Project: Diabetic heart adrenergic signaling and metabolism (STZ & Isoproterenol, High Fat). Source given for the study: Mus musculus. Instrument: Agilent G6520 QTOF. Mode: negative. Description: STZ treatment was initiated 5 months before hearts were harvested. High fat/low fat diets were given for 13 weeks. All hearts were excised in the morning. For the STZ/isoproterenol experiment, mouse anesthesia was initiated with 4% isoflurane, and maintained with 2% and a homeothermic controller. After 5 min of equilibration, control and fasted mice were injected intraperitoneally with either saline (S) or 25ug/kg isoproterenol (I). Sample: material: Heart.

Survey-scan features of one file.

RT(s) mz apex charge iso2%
1773 430.975 1.0e3 - -
1773 367.244 8.1e2 - -
1774 232.995 1.1e3 - -
1774 256.237 8.9e2 - -
1775 325.030 1.1e3 - -
1776 1161.988 5.7e2 - -
1777 316.883 1.1e3 - -
1777 795.312 8.1e2 - -
1778 350.860 6.8e2 - -
1778 494.976 6.1e2 - -
1778 202.055 5.6e2 - -
1779 156.948 8.9e2 - -
1779 442.136 8.2e2 - -
1779 157.125 7.1e2 - -
1780 465.133 9.6e2 - -
1780 889.964 5.7e2 - -
1781 938.998 1.2e3 - -
1781 210.933 1.2e3 - -
1782 232.998 1.3e3 - -
1782 275.108 1.2e3 - -
1782 146.029 1.1e3 - -
1782 177.042 9.5e2 - -
1782 287.912 7.0e2 - -
1783 285.100 1.0e3 - -
1783 280.984 6.4e2 - -
1783 444.971 5.6e2 - -
1784 358.884 6.0e2 - -
1787 174.058 9.7e2 - -
1787 337.896 7.8e2 - -
1787 440.874 6.5e2 - -
1788 465.140 7.6e2 - -
1788 197.810 6.9e2 - -
1789 310.901 5.7e2 - -
1789 188.939 5.7e2 - -
1790 256.237 9.3e2 - -
1790 700.501 8.9e2 - -
1790 330.978 8.9e2 - -
1790 433.290 7.7e2 - -
1790 487.286 6.2e2 - -
1790 116.072 5.9e2 - -
1791 259.925 1.2e3 - -
1791 291.097 7.4e2 - -
1792 195.813 6.6e2 - -
1792 338.893 6.3e2 - -
1793 325.185 1.2e3 - -
1793 367.246 7.1e2 - -
1793 635.216 5.6e2 - -
1794 332.269 1.1e3 - -
1794 1017.963 8.4e2 - -
1794 396.864 8.1e2 - -
1794 832.288 5.9e2 - -
1795 480.970 7.4e2 - -
1796 275.108 1.3e3 - -
1796 155.950 6.7e2 - -
1796 337.901 6.5e2 - -
1796 494.968 5.8e2 - -
1797 274.880 8.1e2 - -
1798 274.884 6.6e2 - -
1799 208.072 1.1e3 - -
1799 242.963 5.9e2 - -
1799 380.902 5.8e2 - -
1800 465.128 1.1e3 - -
1800 192.911 6.3e2 - -
1801 285.095 1.0e3 - -
1801 227.202 9.7e2 - -
1801 293.182 7.1e2 - -
1802 1159.991 1.1e3 1 -
1803 380.979 9.8e2 - -
1803 291.094 6.3e2 - -
1803 846.609 6.0e2 - -
1804 314.908 8.8e2 - -
1805 155.948 7.4e2 - -
1805 519.108 5.7e2 - -
1806 302.929 7.6e2 - -
1807 212.080 5.7e2 - -
1808 233.925 1.3e3 - -
1808 230.986 5.9e2 - -
1809 325.187 8.5e2 - -
1809 318.882 6.1e2 - -
1810 241.218 9.5e2 - -
1811 380.973 8.3e2 - -
1812 235.003 6.3e2 - -
1813 332.272 1.0e3 - -
1813 273.881 5.9e2 - -
1815 195.813 6.2e2 - -
1816 430.976 9.2e2 - -
1816 318.149 6.7e2 - -
1817 120.039 8.5e2 - -
1817 966.002 6.8e2 - -
1817 188.940 6.7e2 - -
1817 116.074 6.1e2 - -
1818 280.904 7.0e2 - -
1818 693.971 6.5e2 - -
1818 367.241 6.2e2 - -
1818 202.055 5.7e2 - -
1819 259.925 1.3e3 - -
1819 275.108 1.1e3 - -
1819 284.269 8.9e2 - -
1819 1010.003 7.3e2 - -
1820 465.130 8.4e2 - -
1821 293.180 8.3e2 - -
1822 156.950 8.8e2 - -
1822 197.807 8.1e2 - -
1822 311.173 7.7e2 - -
1822 280.984 7.5e2 - -
1823 380.904 6.6e2 - -
1824 350.861 5.7e2 - -
1825 285.101 8.3e2 - -
1825 494.969 6.5e2 - -
1825 230.915 5.9e2 - -
1826 210.931 1.1e3 - -
1826 288.914 8.6e2 - -
1826 337.899 7.0e2 - -
1827 325.024 8.1e2 - -
1827 314.904 8.1e2 - -
1828 406.160 1.2e3 - -
1830 227.198 7.2e2 - -
1832 325.028 1.0e3 - -
1832 380.977 7.9e2 - -
1832 171.137 5.6e2 - -
1833 380.975 7.4e2 - -
1833 291.090 7.4e2 - -
1833 380.900 6.2e2 - -
1834 392.296 9.7e2 - -
1835 146.029 1.1e3 - -
1835 155.948 6.6e2 - -
1835 367.242 6.1e2 - -
1835 389.312 6.0e2 - -
1836 208.074 8.6e2 - -
1836 173.960 6.3e2 - -
1836 613.897 5.8e2 - -
1837 273.886 8.0e2 - -
1837 442.134 6.3e2 - -
1838 480.974 7.2e2 - -
1838 691.978 7.1e2 - -
1839 274.883 7.8e2 - -
1839 180.992 6.2e2 - -
1839 345.087 5.7e2 - -
1841 208.070 1.0e3 - -
1842 138.941 6.9e2 - -
1843 197.960 5.8e2 - -
1844 724.500 1.2e3 1 -
1844 280.906 8.6e2 - -
1844 693.972 6.3e2 - -
1844 635.207 5.9e2 - -
1845 335.903 6.7e2 - -
1845 846.609 6.1e2 - -
1845 202.054 5.7e2 - -
1845 889.963 5.7e2 - -
1846 330.978 7.5e2 - -
1846 329.292 7.0e2 - -
1846 281.250 6.1e2 - -
1847 273.884 8.0e2 - -
1847 465.133 7.9e2 - -
1847 380.907 5.6e2 - -
1848 256.238 9.0e2 - -
1849 249.032 5.9e2 - -
1849 298.915 5.7e2 - -
1850 275.108 1.3e3 - -
1850 130.995 6.9e2 - -
1851 271.101 9.9e2 - -
1852 285.098 1.0e3 - -
1853 302.929 7.3e2 - -
1853 214.918 6.8e2 - -
1853 358.880 6.0e2 - -
1854 396.863 7.4e2 - -
1855 280.984 6.9e2 - -
1855 515.284 6.2e2 - -
1855 152.937 5.9e2 - -
1855 276.930 5.9e2 - -
1856 208.072 1.0e3 - -
1856 210.934 9.2e2 - -
1856 156.950 6.8e2 - -
1856 197.809 6.0e2 - -
1857 325.025 8.9e2 - -
1857 120.038 7.3e2 - -
1857 195.812 6.2e2 - -
1859 311.915 6.3e2 - -
1860 647.465 1.0e3 - -
1860 330.983 6.9e2 - -
1861 210.932 1.3e3 - -
1861 274.883 7.5e2 - -
1862 291.093 9.2e2 - -
1862 332.268 7.2e2 - -
1862 230.916 7.0e2 - -
1862 256.236 7.0e2 - -
1862 345.086 6.9e2 - -
1863 157.123 7.6e2 - -
1865 241.218 6.9e2 - -
1865 407.156 6.1e2 - -
1867 330.974 7.2e2 - -
1868 248.975 1.2e3 - -
1868 318.880 8.2e2 - -
1868 102.977 6.3e2 - -
1869 188.939 6.4e2 - -
1869 920.632 6.1e2 - -
1870 177.044 8.0e2 - -
1870 700.494 7.3e2 - -
1871 98.953 5.7e2 - -
1872 280.983 6.2e2 - -
1872 318.146 5.9e2 - -
1873 367.244 8.1e2 - -
1873 329.291 6.9e2 - -
1875 248.973 1.2e3 - -
1875 234.924 9.9e2 - -
1875 288.912 9.8e2 - -
1876 260.920 1.1e3 - -
1876 249.038 6.1e2 - -
1876 389.308 5.7e2 - -
1876 918.622 5.6e2 - -
1879 188.940 7.5e2 - -
1880 214.915 8.8e2 - -
1880 293.179 7.4e2 - -
1880 480.970 5.9e2 - -
1880 177.041 1.2e3 - -
1881 197.958 6.0e2 - -
1882 208.072 1.1e3 - -
1883 392.291 8.9e2 - -
1883 330.974 6.3e2 - -
1884 260.922 8.2e2 - -
1884 256.238 7.1e2 - -
1885 174.957 6.9e2 - -
1885 965.991 6.8e2 - -
1885 171.140 6.1e2 - -
1886 325.027 8.5e2 - -
1886 280.986 7.6e2 - -
1887 311.168 5.7e2 - -
1888 635.210 7.4e2 1 -
1890 332.271 1.0e3 - -
1891 233.926 1.3e3 - -
1891 156.951 7.3e2 - -
1892 292.889 5.7e2 - -
1893 197.811 6.9e2 - -
1894 1159.991 1.1e3 1 -
1895 271.101 8.5e2 - -
1896 171.139 6.2e2 - -
1896 440.870 6.2e2 - -
1898 284.267 7.1e2 - -
1898 442.141 6.6e2 - -
1898 273.886 6.5e2 - -
1899 465.128 9.5e2 - -
1900 174.954 8.2e2 - -
1901 288.908 8.1e2 - -
1903 157.122 6.9e2 - -
1904 407.162 6.1e2 - -
1904 195.813 6.0e2 - -
1905 314.907 7.1e2 - -
1905 311.167 6.4e2 - -
1906 329.289 6.9e2 - -
1907 275.108 1.1e3 - -
1907 249.035 7.6e2 - -
1907 188.938 6.6e2 - -
1908 443.133 1.2e3 - -
1908 691.973 6.2e2 - -
1909 325.022 8.2e2 - -
1909 330.979 8.0e2 - -
1909 466.133 5.9e2 - -
1910 280.984 7.0e2 - -
1910 966.002 6.8e2 - -
1912 265.148 1.2e3 - -
1912 234.999 7.4e2 - -
1912 230.917 7.4e2 - -
1912 407.156 5.8e2 - -
1913 442.137 8.1e2 - -
1913 314.908 6.9e2 - -
1913 193.054 5.8e2 - -
1913 311.913 5.6e2 - -
1915 285.100 1.2e3 - -
1915 1010.005 6.1e2 - -
1916 700.501 8.8e2 - -
1916 828.648 6.0e2 - -
1917 241.219 6.9e2 - -
1918 314.902 7.3e2 - -
1918 329.286 5.9e2 - -
1919 330.920 1.2e3 - -
1919 325.185 9.8e2 - -
1919 276.934 7.3e2 - -
1919 138.940 6.5e2 - -
1920 275.105 1.0e3 - -
1920 325.031 9.3e2 - -
1920 280.906 8.6e2 - -
1920 302.930 7.0e2 - -
1921 443.130 1.1e3 - -
1921 156.950 7.3e2 - -
1921 235.000 7.0e2 - -
1921 256.239 5.8e2 - -
1922 292.891 6.2e2 - -
1923 263.008 1.2e3 - -
1924 234.923 9.1e2 - -
1924 380.896 6.6e2 - -
1924 209.068 5.8e2 - -
1925 146.029 1.2e3 - -
1925 332.272 9.3e2 - -
1925 330.976 8.4e2 - -
1925 273.883 6.1e2 - -
1926 599.235 8.5e2 - -
1926 318.882 7.9e2 - -
1926 744.953 5.7e2 - -
1927 635.209 9.9e2 - -
1927 214.913 7.2e2 - -
1928 130.994 6.1e2 - -
1929 275.108 1.2e3 - -
1929 325.029 1.1e3 - -
1929 120.039 7.0e2 - -
1930 330.972 7.6e2 - -
1930 337.899 6.2e2 - -
1931 177.044 9.0e2 - -
1931 480.968 6.4e2 - -
1931 318.146 5.6e2 - -
1932 406.160 1.1e3 - -
1933 193.056 6.1e2 - -
1934 316.882 1.3e3 - -
1934 519.113 5.6e2 - -
1935 174.956 8.5e2 - -
1936 271.099 9.3e2 - -
1936 209.067 6.1e2 - -
1938 603.961 1.1e3 - -
1938 711.940 9.7e2 - -
1938 260.920 8.6e2 - -
1938 314.905 7.5e2 - -
1939 828.643 5.8e2 1 -
1940 233.925 1.1e3 - -
1940 442.134 8.5e2 - -
1940 889.962 6.5e2 - -
1940 329.289 6.1e2 - -
1942 1010.009 8.1e2 - -
1943 285.099 1.2e3 - -
1944 276.934 6.4e2 - -
1945 443.133 1.2e3 - -
1945 173.958 8.4e2 - -
1945 130.993 6.3e2 - -
1945 180.991 5.7e2 - -
1946 325.025 1.0e3 - -
1946 196.906 1.0e3 - -
1946 135.896 6.0e2 - -
1947 325.186 6.9e2 - -
1948 188.940 9.5e2 - -
1949 288.910 1.0e3 - -
1949 138.942 8.4e2 - -
1952 275.106 1.1e3 - -
1954 938.996 9.7e2 - -
1954 314.907 7.3e2 - -
1954 241.219 5.6e2 - -
1955 197.808 9.4e2 - -
1955 330.979 8.2e2 - -
1955 227.203 7.5e2 - -
1956 280.990 5.8e2 - -
1957 828.649 6.3e2 - -
1959 230.985 6.9e2 - -
1959 180.993 6.2e2 - -
1960 210.932 8.8e2 - -
1960 260.918 6.8e2 - -
1960 442.132 6.6e2 - -
1960 918.622 6.5e2 - -
1961 208.072 1.3e3 - -
1961 235.000 9.9e2 - -
1962 700.499 7.9e2 - -
1962 249.034 6.4e2 - -
1962 423.228 6.0e2 - -
1963 265.150 1.1e3 - -
1963 265.027 6.0e2 - -
1963 380.900 5.6e2 - -
1964 845.604 1.2e3 - -
1965 302.927 6.5e2 - -
1965 141.014 6.0e2 - -
1966 325.028 1.1e3 - -
1966 111.001 8.6e2 - -
1966 256.235 7.5e2 - -
1966 637.210 5.8e2 - -
1966 174.952 5.7e2 - -
1967 325.185 6.9e2 - -
1967 691.974 6.5e2 - -
1967 176.984 6.4e2 - -
1968 332.270 8.9e2 - -
1968 291.092 8.0e2 - -
1968 233.924 7.5e2 - -
1968 230.917 6.4e2 - -
1970 260.920 8.1e2 - -
1970 120.039 6.6e2 - -
1970 155.947 6.4e2 - -
1970 273.886 6.3e2 - -
1971 210.933 9.0e2 - -
1971 214.914 7.9e2 - -
1971 396.863 5.8e2 - -
1972 430.976 9.1e2 - -
1972 332.917 5.7e2 - -
1973 312.910 1.3e3 - -
1973 285.100 1.1e3 - -
1973 329.289 6.5e2 - -
1974 171.140 6.8e2 - -
1976 265.024 6.3e2 - -
1978 135.895 6.8e2 - -
1979 700.495 6.0e2 - -
1980 280.904 6.3e2 - -
1981 284.269 7.8e2 - -
1981 314.904 7.5e2 - -
1984 132.870 6.4e2 - -
1984 157.123 5.9e2 - -
1985 332.275 1.1e3 - -
1985 174.956 6.7e2 - -
